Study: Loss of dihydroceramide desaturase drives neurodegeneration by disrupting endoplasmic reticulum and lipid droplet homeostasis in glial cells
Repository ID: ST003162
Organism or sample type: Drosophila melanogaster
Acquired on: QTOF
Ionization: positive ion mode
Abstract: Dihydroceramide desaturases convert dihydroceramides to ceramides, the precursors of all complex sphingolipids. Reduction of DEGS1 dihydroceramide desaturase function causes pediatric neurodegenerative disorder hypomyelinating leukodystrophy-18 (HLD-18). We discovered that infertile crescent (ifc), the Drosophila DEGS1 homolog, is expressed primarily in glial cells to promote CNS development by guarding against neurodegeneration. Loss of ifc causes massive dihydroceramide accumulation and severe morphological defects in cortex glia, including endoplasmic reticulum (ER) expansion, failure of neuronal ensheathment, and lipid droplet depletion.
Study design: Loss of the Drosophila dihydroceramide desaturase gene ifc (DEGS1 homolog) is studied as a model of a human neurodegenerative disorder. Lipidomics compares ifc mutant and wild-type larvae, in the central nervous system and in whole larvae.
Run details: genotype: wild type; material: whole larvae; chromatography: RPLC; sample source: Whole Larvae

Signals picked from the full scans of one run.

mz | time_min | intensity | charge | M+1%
1100.658 | 1.28 | 2.8e3 | - | -
869.426 | 1.28 | 2.7e3 | - | -
798.367 | 1.28 | 2.4e3 | 2 | 85
849.939 | 1.28 | 2.3e3 | 2 | 102
584.089 | 1.28 | 2.2e3 | - | -
1083.987 | 1.28 | 2.1e3 | - | -
1158.304 | 1.28 | 1.7e3 | - | -
1083.785 | 1.28 | 1.6e3 | - | -
913.422 | 1.29 | 4.6e3 | - | -
768.537 | 1.29 | 4.5e3 | 1 | 59
630.365 | 1.29 | 3.3e3 | - | -
1271.194 | 1.29 | 3.2e3 | 3 | 212
630.825 | 1.29 | 2.3e3 | - | -
1467.209 | 1.29 | 2.3e3 | - | -
1030.164 | 1.29 | 2.0e3 | - | -
810.132 | 1.29 | 1.7e3 | - | -
702.360 | 1.29 | 1.4e3 | - | -
438.011 | 1.30 | 6.3e3 | - | -
608.949 | 1.30 | 5.9e3 | 3 | 57
786.164 | 1.30 | 5.9e3 | 1 | 42
1257.889 | 1.30 | 3.6e3 | - | -
470.298 | 1.30 | 2.9e3 | - | -
235.653 | 1.30 | 2.5e3 | - | -
252.073 | 1.30 | 2.0e3 | - | -
550.306 | 1.30 | 2.0e3 | - | -
878.465 | 1.30 | 2.0e3 | - | -
1354.480 | 1.30 | 1.6e3 | - | -
856.399 | 1.30 | 1.5e3 | - | -
925.156 | 1.30 | 5.1e3 | 1 | 38
188.117 | 1.30 | 4.7e3 | - | -
1130.171 | 1.30 | 3.7e3 | - | -
688.155 | 1.30 | 3.3e3 | - | -
613.158 | 1.30 | 2.6e3 | - | -
321.701 | 1.30 | 2.3e3 | - | -
302.196 | 1.30 | 2.1e3 | - | -
889.901 | 1.30 | 1.9e3 | 2 | 112
748.302 | 1.30 | 1.8e3 | - | -
322.206 | 1.30 | 1.6e3 | - | -
626.346 | 1.30 | 1.6e3 | - | -
503.148 | 1.30 | 1.6e3 | - | -
596.114 | 1.31 | 7.9e3 | - | -
928.269 | 1.31 | 5.5e3 | 1 | 45
1132.540 | 1.31 | 4.7e3 | 2 | 168
424.194 | 1.31 | 4.3e3 | - | -
279.687 | 1.31 | 4.2e3 | - | -
355.234 | 1.31 | 4.1e3 | - | -
610.096 | 1.31 | 3.6e3 | - | -
117.058 | 1.31 | 3.6e3 | - | -
642.392 | 1.31 | 3.0e3 | - | -
660.326 | 1.31 | 2.8e3 | - | -
675.334 | 1.31 | 2.4e3 | - | -
170.165 | 1.31 | 2.4e3 | - | -
684.129 | 1.31 | 2.4e3 | - | -
460.254 | 1.31 | 2.2e3 | - | -
689.077 | 1.31 | 2.2e3 | - | -
423.089 | 1.31 | 2.1e3 | - | -
573.294 | 1.31 | 2.0e3 | - | -
645.843 | 1.31 | 1.7e3 | - | -
203.011 | 1.32 | 1.0e4 | - | -
364.066 | 1.32 | 9.3e3 | - | -
427.095 | 1.32 | 9.0e3 | 1 | 22
206.153 | 1.32 | 8.8e3 | 2 | 26
784.128 | 1.32 | 8.2e3 | 1 | 31
288.228 | 1.32 | 8.0e3 | - | -
261.038 | 1.32 | 7.2e3 | - | -
137.046 | 1.32 | 6.9e3 | - | -
91.054 | 1.32 | 6.7e3 | - | -
227.011 | 1.32 | 5.7e3 | - | -
260.054 | 1.32 | 5.6e3 | - | -
278.086 | 1.32 | 5.3e3 | - | -
766.216 | 1.32 | 5.2e3 | - | -
277.141 | 1.32 | 5.0e3 | - | -
119.036 | 1.32 | 4.9e3 | - | -
1254.550 | 1.32 | 4.8e3 | 2 | 157
112.050 | 1.32 | 4.8e3 | - | -
501.165 | 1.32 | 4.7e3 | - | -
609.105 | 1.32 | 4.5e3 | - | -
198.032 | 1.32 | 3.9e3 | - | -
428.213 | 1.32 | 3.6e3 | - | -
119.047 | 1.32 | 3.5e3 | - | -
137.062 | 1.32 | 3.4e3 | - | -
684.256 | 1.32 | 3.4e3 | - | -
152.057 | 1.32 | 3.4e3 | - | -
489.242 | 1.32 | 3.2e3 | - | -
279.076 | 1.32 | 3.2e3 | - | -
447.069 | 1.32 | 2.8e3 | - | -
109.049 | 1.32 | 2.7e3 | - | -
783.118 | 1.32 | 2.6e3 | - | -
318.203 | 1.32 | 2.4e3 | - | -
185.129 | 1.32 | 2.3e3 | - | -
201.031 | 1.32 | 2.3e3 | - | -
417.152 | 1.32 | 2.0e3 | - | -
530.353 | 1.32 | 1.9e3 | - | -
173.021 | 1.33 | 1.0e4 | - | -
109.028 | 1.33 | 9.4e3 | - | -
291.153 | 1.33 | 9.1e3 | 1 | 15
349.116 | 1.33 | 8.9e3 | - | -
304.162 | 1.33 | 7.8e3 | - | -
279.156 | 1.33 | 7.8e3 | - | -
286.213 | 1.33 | 7.1e3 | - | -
